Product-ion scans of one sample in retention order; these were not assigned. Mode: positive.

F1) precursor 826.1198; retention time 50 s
146.0603:3 188.0703:31 189.0736:4 205.0970:7 540.0084:1 622.0284:100 623.0324:12 624.0350:2

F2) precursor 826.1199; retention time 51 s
146.0607:2 188.0699:33 189.0734:4 205.0971:9 206.0999:1 540.0024:2 622.0286:100 623.0316:14 624.0341:2

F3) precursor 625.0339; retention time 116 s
269.9342:1 289.9421:2 331.9525:2 351.9574:1 393.9717:4 413.9761:3 415.9693:2 455.9868:3 457.9809:1 475.9936:3 477.9897:6 478.9849:2 540.0055:12 541.0077:4 558.0165:5 559.0201:1 622.0286:100 623.0318:32

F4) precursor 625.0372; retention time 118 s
331.9535:2 351.9601:3 393.9694:4 413.9770:2 415.9714:3 455.9858:3 457.9844:1 475.9933:3 477.9884:7 478.9875:1 540.0048:14 541.0084:4 558.0156:5 559.0190:1 622.0284:100 623.0319:36

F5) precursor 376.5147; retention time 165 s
112.0766:5 129.1027:4 130.0931:5 138.0543:6 142.0346:4 144.0437:4 158.1073:4 168.0883:4 172.0869:16 177.0755:5 185.2003:4 198.0634:5 200.0767:6 216.0749:16 216.1203:4 217.0728:4 243.0864:100 244.0809:5 273.1318:4 330.1399:7 345.1494:5 359.1411:5

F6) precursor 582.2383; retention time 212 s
136.0789:1 173.1295:1 196.1104:2 197.1189:14 198.1202:3 210.1281:11 211.1335:100 212.1367:12 213.1127:1 213.1416:1 303.1689:1 381.1186:1 456.2701:5

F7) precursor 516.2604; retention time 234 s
120.0787:8 175.0763:13 183.1078:7 196.1114:7 197.1201:21 198.1219:10 199.0699:8 212.1038:34 213.1131:40 226.1220:12 227.1293:100 228.1321:45 270.1919:6 274.1144:6 274.8765:8 308.1715:12 365.2265:7 369.1150:7 430.3503:12 461.2458:6 501.2421:11 516.2584:51

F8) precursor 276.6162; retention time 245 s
107.0872:3 119.0749:7 120.0800:3 148.9880:3 149.9921:3 164.0661:2 171.1002:3 176.0671:5 181.0850:2 182.0968:10 183.1019:100 184.1068:17 190.0771:2 196.1128:2 197.1189:24 198.1172:4 213.1300:2 213.9414:2 214.1202:2 232.1311:3 233.1405:2 272.1457:4

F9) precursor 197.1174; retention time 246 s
103.0548:4 128.0582:4 143.0797:4 145.0997:5 152.0638:7 154.0739:9 155.0821:55 156.0876:13 165.0658:4 166.0735:9 168.0977:7 169.1030:6 181.0872:25 182.0943:52 195.1036:11 197.1168:100

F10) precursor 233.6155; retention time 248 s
105.0615:4 118.0626:6 120.9690:5 131.0739:5 140.0570:4 146.0625:9 147.0421:4 154.0885:7 156.0851:4 163.0610:5 166.0755:25 167.0842:6 177.0820:4 181.0883:9 182.0934:7 183.1025:100 186.0798:5 197.1174:8 198.0631:6 199.0717:12 210.1167:4 219.8909:4

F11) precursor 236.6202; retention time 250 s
91.0553:5 95.0678:6 102.0435:5 113.0608:4 129.0756:4 130.0557:5 159.0748:9 166.0766:54 167.0853:10 168.0816:7 169.0906:6 171.0790:4 174.0556:7 180.0845:4 181.0835:11 182.0949:18 183.1020:100 184.0758:7 184.1063:36 185.1143:6 199.0732:18 201.8707:4

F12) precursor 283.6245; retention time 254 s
98.0570:2 104.0617:1 106.0706:2 119.0723:6 121.0535:2 154.0873:1 155.0868:1 158.0590:1 174.0929:2 182.0954:2 183.1011:5 186.1266:2 196.1100:9 197.1180:100 198.1215:13 199.1283:3 211.1358:14 212.1423:10 213.1500:2 214.1262:2 221.1443:3 232.1309:2

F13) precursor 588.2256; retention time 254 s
136.0748:4 137.0660:5 183.1002:8 192.0863:4 196.1132:6 197.1192:35 198.1189:4 210.1293:10 211.1331:100 212.1362:19 225.1107:5 343.1628:4 353.0894:4 356.9256:4 406.2101:4 462.2568:5 465.2295:6 503.6014:4 506.2370:7 515.1931:4 531.1590:5 558.0323:4

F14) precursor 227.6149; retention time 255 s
89.0600:6 91.0584:4 108.0620:6 116.0519:12 119.0922:4 129.0328:5 131.0775:6 143.0682:5 146.0601:5 147.0668:6 166.0768:26 167.0222:6 167.0847:6 181.0845:12 182.0969:13 183.1032:100 184.1091:33 185.1100:5 189.0376:5 199.0726:24 200.0780:7 201.0347:5

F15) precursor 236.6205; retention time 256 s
92.0567:3 116.0498:3 130.0628:2 131.0701:2 142.0735:1 144.0441:4 146.0597:5 157.0877:2 165.0689:3 166.0762:20 167.0806:5 168.0803:3 169.0835:2 172.0388:10 174.0565:2 181.0860:7 182.0944:9 183.1027:100 184.1073:21 185.1082:1 199.0739:14 200.0751:3

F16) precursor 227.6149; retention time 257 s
77.0440:5 82.0300:7 91.0489:6 107.0691:5 116.0453:4 118.0624:4 124.0406:5 130.0781:5 144.0455:6 146.0630:4 153.0675:5 166.0782:20 167.0772:5 172.0383:11 174.0583:4 180.0870:8 182.0910:5 183.1021:100 184.1060:15 199.0732:16 208.1085:7 211.1458:6

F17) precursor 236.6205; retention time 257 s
92.0553:5 107.0725:3 116.0503:3 128.0504:3 144.0474:4 146.0622:5 154.0723:4 156.0836:3 160.0746:3 164.0639:4 165.0705:5 166.0763:18 167.0822:10 168.0832:4 172.0406:6 180.0788:7 181.0863:12 182.0952:12 183.1022:100 184.1065:23 198.0700:3 199.0738:14

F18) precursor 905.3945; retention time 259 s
86.1003:8 120.0850:6 129.1020:11 131.0527:6 136.0800:6 138.0982:6 189.0853:7 247.1423:7 311.1099:7 327.1725:7 337.2064:7 343.1912:7 350.1625:10 358.2050:7 359.1503:7 361.1192:6 504.3139:9 536.0092:6 567.7438:6 745.7042:6 903.3729:10 905.3903:100

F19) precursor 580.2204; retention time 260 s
110.0698:2 181.1070:3 183.1011:2 197.1203:7 198.1203:5 201.1184:2 210.1265:5 211.1331:100 212.1375:12 227.1173:3 263.1335:3 271.1493:3 425.1713:2 429.2672:2 442.1546:3 482.2702:3 485.2409:3 499.2542:3 500.2679:23 501.2648:8 502.2805:2 515.2799:3

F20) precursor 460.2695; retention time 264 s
126.0951:2 173.1343:3 183.1015:4 184.0891:3 185.1259:1 195.1028:2 196.1124:8 197.1174:100 198.1224:11 199.1272:2 211.0982:10 211.1379:5 215.1505:3 281.2257:2 300.1110:1 334.1364:2 335.1438:2 355.6533:2 397.2707:1 445.2430:4 458.3039:1 460.2725:27

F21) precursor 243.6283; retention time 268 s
81.0724:2 117.0585:1 120.0802:1 131.0724:2 144.0795:1 146.0590:2 147.0431:2 155.0834:3 166.0744:3 167.0779:2 169.0866:3 170.0933:1 180.0821:1 181.0872:4 182.0960:22 183.1021:100 184.1061:13 196.1104:3 197.1180:29 198.1223:8 199.1331:1 200.1056:2

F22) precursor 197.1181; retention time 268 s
91.0684:3 95.0593:3 101.9512:2 141.0711:3 150.9948:2 152.0599:2 153.0703:7 154.0753:17 155.0831:66 156.0275:2 156.0865:9 165.0702:2 166.0766:20 168.0899:6 169.0915:4 180.0846:4 181.0868:38 181.1266:2 182.0938:76 183.0977:17 195.1069:10 197.1175:100

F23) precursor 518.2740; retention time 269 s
130.0853:2 145.1046:2 147.1128:2 183.1051:5 195.1095:1 196.1127:4 197.1184:19 198.1217:4 210.1261:4 211.0945:2 211.1337:100 212.1380:19 213.1401:3 227.1287:30 228.1307:5 309.2551:2 337.2557:2 374.1947:2 375.2013:1 402.1898:1 501.3694:2 516.2589:3

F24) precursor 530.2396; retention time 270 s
182.0971:3 183.1025:31 184.0882:6 184.1042:5 185.0929:2 196.1103:1 197.1155:4 224.1072:4 225.1131:100 226.1169:12 227.1195:2 241.1069:1 241.1440:5 242.1498:1 283.1197:1 512.3344:1 527.2999:3 528.3012:2

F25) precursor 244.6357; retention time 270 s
93.0738:5 99.0306:5 129.0565:5 133.0638:12 133.1102:4 146.0650:12 146.0940:4 156.0796:13 163.0647:7 166.0745:5 168.0815:7 170.0773:15 174.0570:5 182.0965:39 182.1258:5 183.1031:100 184.1058:25 196.1098:7 197.1172:44 197.1602:5 198.1147:5 228.2303:17

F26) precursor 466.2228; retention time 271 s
141.0982:1 169.1031:1 180.1007:1 182.0961:3 183.1017:26 184.1032:3 196.1135:5 197.1178:100 198.1212:16 237.1100:3 238.1166:1 255.1226:1 257.1610:1 283.1150:2 301.1557:1 303.0223:1 451.2103:1 466.2239:4

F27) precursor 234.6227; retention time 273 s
91.0422:7 99.0633:6 116.0495:8 117.0597:9 128.0551:6 144.0452:19 145.0665:7 146.0627:7 161.0605:6 166.0650:7 167.0717:6 172.0402:18 181.1018:6 182.0952:21 183.1025:100 184.1026:28 197.1176:72 197.1526:6 198.1245:32 199.1346:7 200.1085:9 201.1097:6

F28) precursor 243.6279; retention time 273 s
91.0496:5 92.0535:3 99.0628:9 116.0494:6 144.0436:10 146.0581:3 155.0848:3 162.0541:3 163.0623:4 166.0758:4 169.0879:3 172.0388:24 173.0427:3 180.0805:2 181.0871:8 182.0940:15 183.1024:94 184.1056:15 196.1105:9 197.1178:100 198.1214:19 200.1045:8

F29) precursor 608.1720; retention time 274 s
118.0891:2 180.1021:7 186.1221:2 197.1192:4 211.1351:2 303.1671:3 318.1785:11 319.1902:2 492.1174:2 493.1278:3 505.1322:4 506.1406:2 520.1389:3 547.1605:2 549.1600:22 550.1605:9 551.1770:2 564.1463:2 565.1515:3 593.1453:3 606.1731:8 608.1711:100

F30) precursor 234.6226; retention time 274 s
91.0478:3 92.0549:3 99.0660:5 116.0486:3 128.0507:5 129.0565:3 144.0446:9 144.0801:3 155.0825:6 156.0826:6 163.0625:3 167.0778:6 172.0392:10 180.0794:3 181.0850:12 182.0943:10 183.1023:100 184.1079:13 196.1066:4 197.1177:53 198.1244:14 200.1058:8

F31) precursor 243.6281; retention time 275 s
91.0484:5 92.0556:3 99.0639:10 116.0501:6 129.0583:3 144.0443:8 145.0513:3 146.0596:2 155.0839:3 166.0770:3 167.0816:3 170.0772:7 172.0386:15 180.0807:2 181.0865:10 182.0954:23 183.1021:100 184.1054:17 196.1111:8 197.1180:82 198.1216:14 200.1049:8

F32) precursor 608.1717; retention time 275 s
166.0872:3 180.1022:16 183.1026:3 196.1147:3 197.1173:10 198.1247:4 211.1322:11 212.1369:3 217.1333:3 221.0948:3 315.1460:3 318.1777:5 436.2169:4 482.2760:6 492.1241:3 505.1255:6 549.1635:23 550.1605:5 551.1569:3 566.1516:3 606.1638:5 608.1732:100

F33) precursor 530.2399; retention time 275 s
86.0982:3 182.0989:3 183.1028:26 184.0856:13 195.1054:4 197.1178:24 198.1172:6 201.0792:5 211.1036:3 224.1076:13 225.1130:100 226.1166:18 240.1249:4 241.1085:20 243.0629:4 272.1272:9 273.1310:4 290.2076:4 366.6938:3 466.7394:3 527.3049:5 528.3317:4

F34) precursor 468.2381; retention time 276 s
86.0970:8 107.0884:9 135.1150:11 158.1199:10 159.1137:11 170.1098:8 173.1347:10 175.1468:15 183.1033:55 184.1095:14 187.1476:9 196.1144:13 197.1174:100 198.1227:18 199.1513:9 210.1290:10 217.1550:8 239.1758:9 259.1455:8 315.1359:8 379.3051:12 447.2759:8

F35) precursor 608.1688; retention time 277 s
110.0741:18 120.0805:13 121.0845:9 129.1020:8 139.1006:7 154.0470:12 180.0989:9 207.0987:9 233.1640:7 249.1268:8 311.1393:14 312.1281:7 322.1685:14 339.1306:7 359.2173:11 436.1964:8 482.2775:10 485.2814:7 549.1609:19 550.1597:9 606.1706:9 608.1710:100

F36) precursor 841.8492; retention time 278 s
120.0815:32 129.1043:73 143.0820:70 183.0998:17 186.1252:18 191.0855:50 211.1412:16 221.1010:18 245.1248:18 261.1624:18 266.1642:16 284.1713:27 465.2607:17 482.2700:100 483.2727:26 603.8224:22 604.8306:16 611.8425:15 696.3633:19 798.2269:17 798.4353:43 798.6182:18

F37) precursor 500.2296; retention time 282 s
196.1113:1 197.1177:28 198.1209:5 210.1270:3 211.1333:100 212.1368:16 213.1410:1 485.2406:2

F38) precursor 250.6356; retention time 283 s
81.0738:1 98.0560:2 117.0573:1 146.0591:2 155.0831:2 162.0561:1 163.0596:3 182.0954:6 183.1038:4 184.1106:1 194.0928:1 196.1118:10 197.1179:100 198.1207:20 199.1239:1 200.0704:1 210.1277:2 211.1335:10 212.1398:4 214.1202:2

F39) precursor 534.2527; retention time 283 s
123.0797:2 143.0857:1 154.0818:2 159.1156:2 182.0972:2 183.1027:25 184.0857:9 184.1064:6 185.0901:4 196.1101:5 197.1177:56 198.1207:6 210.1217:2 211.1340:3 212.1362:2 225.1127:100 226.1166:40 227.1178:3 241.1450:2 256.1369:1 336.1499:2 531.3614:2

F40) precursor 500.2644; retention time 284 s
196.1114:5 197.1179:50 198.1214:6 210.1274:7 211.0978:3 211.1334:100 212.1372:15 485.2412:2 500.2641:17

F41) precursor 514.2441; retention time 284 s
179.0934:1 182.0964:2 183.1028:32 184.0863:8 185.0893:1 197.1198:1 211.1324:6 224.1055:6 225.1127:100 226.1157:13 227.1198:2

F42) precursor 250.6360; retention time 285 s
84.9618:2 98.0568:5 101.0039:2 104.0603:4 117.0728:2 119.0749:3 146.0627:4 159.0891:3 163.0634:3 164.0521:3 166.0747:2 180.0724:2 180.0885:2 183.1009:3 191.1223:2 195.1018:3 196.1107:26 197.1177:100 198.1227:18 211.1330:8 212.1339:5 242.1096:2

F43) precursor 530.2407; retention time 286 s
166.0722:5 177.0762:8 181.0869:7 183.1009:37 197.1167:99 199.0996:9 203.0210:5 209.1386:6 211.1340:14 224.1070:11 225.1126:100 226.1181:19 227.1177:8 241.1100:40 242.1073:11 269.1952:6 272.1278:8 335.2043:5 426.1005:6 434.2193:6 490.1434:5 491.3091:7

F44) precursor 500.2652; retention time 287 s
196.1119:3 197.1181:14 198.1223:2 210.1277:3 211.0980:4 211.1340:100 212.1373:16 213.1409:2 500.2655:6

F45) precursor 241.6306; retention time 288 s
98.0554:7 104.0498:4 106.0690:5 116.0477:3 144.0436:4 147.0419:4 166.0737:5 167.0785:5 172.0385:5 181.0910:8 182.0938:17 183.0998:16 184.1003:3 188.0274:4 195.1048:4 196.1118:10 197.1187:100 198.1242:12 200.1080:4 210.1259:4 211.1326:12 214.1231:5

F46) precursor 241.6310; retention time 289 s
98.0546:8 104.0561:3 106.0721:10 129.0562:3 147.0436:3 155.0878:4 156.0781:3 157.0528:6 159.0889:3 163.0585:3 166.0748:9 172.0402:6 182.0943:7 183.1032:5 185.1157:3 196.1111:16 197.1181:100 198.1215:22 199.1294:4 210.1233:3 211.1367:14 214.1191:6

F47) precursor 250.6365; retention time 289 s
98.0560:24 99.0616:2 106.0712:13 144.0463:2 145.0513:2 155.0832:2 166.0773:5 167.0829:2 168.0875:2 172.0400:5 177.0850:4 182.0966:3 183.1032:2 195.1030:2 196.1120:13 197.1182:100 198.1225:15 199.1272:1 210.1276:3 211.1345:20 212.1380:6 214.1219:5

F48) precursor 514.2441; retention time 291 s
177.0784:1 183.1027:31 184.0863:10 211.1341:2 224.1070:9 225.1130:100 226.1155:13 227.1216:1 498.2417:1

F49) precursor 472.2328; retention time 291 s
109.1140:1 110.0607:1 147.1155:2 149.1357:2 157.0997:2 163.1082:1 166.0691:2 173.1330:3 180.0817:1 181.0992:1 182.0939:4 183.1020:100 184.1052:18 185.1334:2 187.1496:4 199.0962:18 201.1627:2 211.0946:1 211.1375:1 239.1797:2 431.2776:4 470.3616:1

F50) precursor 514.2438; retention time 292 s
173.1319:1 182.0962:2 183.1022:31 184.0869:10 185.0895:2 185.1318:1 197.1181:2 211.1340:1 224.1065:6 225.1125:100 226.1165:14 511.3012:1

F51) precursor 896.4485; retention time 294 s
136.0757:100 217.1181:95 373.2202:27 460.2505:24 485.2197:23 547.2830:51 575.7572:46 576.2581:21 625.2914:77 625.7885:46 626.2981:21 676.3262:36 681.8359:77 682.3345:54 738.3765:40 738.8747:43 763.3573:68 764.3623:31 773.8950:36 774.4000:41 864.4034:96 865.4042:36

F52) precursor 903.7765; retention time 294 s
136.0753:100 169.0953:36 217.1184:79 256.1289:36 344.1416:24 456.2036:23 460.2520:33 484.2445:25 547.2815:50 625.2913:31 626.2908:23 676.3230:25 681.8419:45 682.3334:28 738.3749:27 738.8842:33 763.3583:49 764.3652:29 774.8982:26 864.4103:84 865.4020:45 903.7700:47

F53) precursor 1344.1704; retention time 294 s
255.1346:19 256.1299:16 373.1689:16 385.1750:21 456.2288:13 484.2501:15 555.2766:26 556.2788:10 684.3212:12 763.3649:18 815.3707:13 864.3992:19 865.4188:13 916.4133:10 977.4990:13 978.4865:16 987.4407:15 988.4476:11 1140.5533:23 1211.5862:13 1212.5923:17 1344.1595:100

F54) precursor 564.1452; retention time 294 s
446.1177:6 447.1236:2 491.1114:1 503.1353:4 504.1387:1 505.1307:60 506.1347:20 507.1323:3 562.1482:6 564.1447:100

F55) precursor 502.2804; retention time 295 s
179.0933:1 183.1027:1 196.1118:10 197.1179:100 198.1208:15 210.1277:5 211.0968:10 211.1334:77 212.1009:2 212.1362:14 213.1439:2 487.2558:3 488.2571:1 500.2701:1 502.2803:51

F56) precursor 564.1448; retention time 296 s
183.1024:1 225.1134:1 446.1172:4 447.1239:2 503.1340:3 504.1353:1 505.1306:54 506.1353:15 507.1367:3 546.1352:1 562.1510:5 564.1440:100

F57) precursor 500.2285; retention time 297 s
183.1016:8 184.0857:4 196.1130:2 197.1180:14 198.1202:2 210.0907:3 210.1270:2 211.0971:100 211.1334:40 212.0996:14 212.1364:8 498.2502:1

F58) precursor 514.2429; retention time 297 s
183.0761:2 183.1042:2 184.0863:24 185.0893:5 197.1188:4 211.0973:4 211.1330:6 224.1083:4 225.1128:100 226.1160:18 227.1190:1

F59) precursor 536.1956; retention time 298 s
181.0859:5 183.1040:5 196.1106:2 197.1189:42 198.1208:8 211.0945:1 225.0804:1 245.0518:2 262.0515:7 263.0584:100 263.1323:1 264.0626:15 265.0564:4 335.2390:2 445.2259:2 465.2545:2 481.2383:1

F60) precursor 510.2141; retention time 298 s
147.1156:4 175.1470:4 183.1012:8 184.0854:22 211.1320:3 215.1513:3 224.1061:18 225.1123:100 225.9807:3 226.1161:10 373.2136:3 413.9164:3 427.1863:3 429.2299:8 437.1956:3 447.2413:22 448.2484:4 449.2426:4 465.2509:28 466.2569:6 467.2653:3 483.2611:7

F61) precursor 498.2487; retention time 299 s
183.1038:1 196.1115:3 197.1180:24 198.1209:3 210.1266:6 211.0970:8 211.1331:100 212.1009:1 212.1370:14 498.2501:5

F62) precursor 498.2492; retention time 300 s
196.1125:4 197.1177:19 198.1217:3 210.1275:6 211.1335:100 212.1367:14 304.1674:1 465.2105:1 498.2488:2

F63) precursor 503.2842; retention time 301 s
196.1102:2 197.1178:27 198.1208:7 210.1267:1 211.1332:100 212.1369:26 213.1392:3 485.2386:1 500.2645:8 501.2682:4

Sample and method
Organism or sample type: Mus musculus
MS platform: impact
Study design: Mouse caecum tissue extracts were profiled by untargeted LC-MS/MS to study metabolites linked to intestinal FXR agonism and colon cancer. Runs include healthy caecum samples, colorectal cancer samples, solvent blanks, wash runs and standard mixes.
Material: caecum tissue
Health: healthy
Method: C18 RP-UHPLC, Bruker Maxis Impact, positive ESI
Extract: methanol-water (1:1)
Study: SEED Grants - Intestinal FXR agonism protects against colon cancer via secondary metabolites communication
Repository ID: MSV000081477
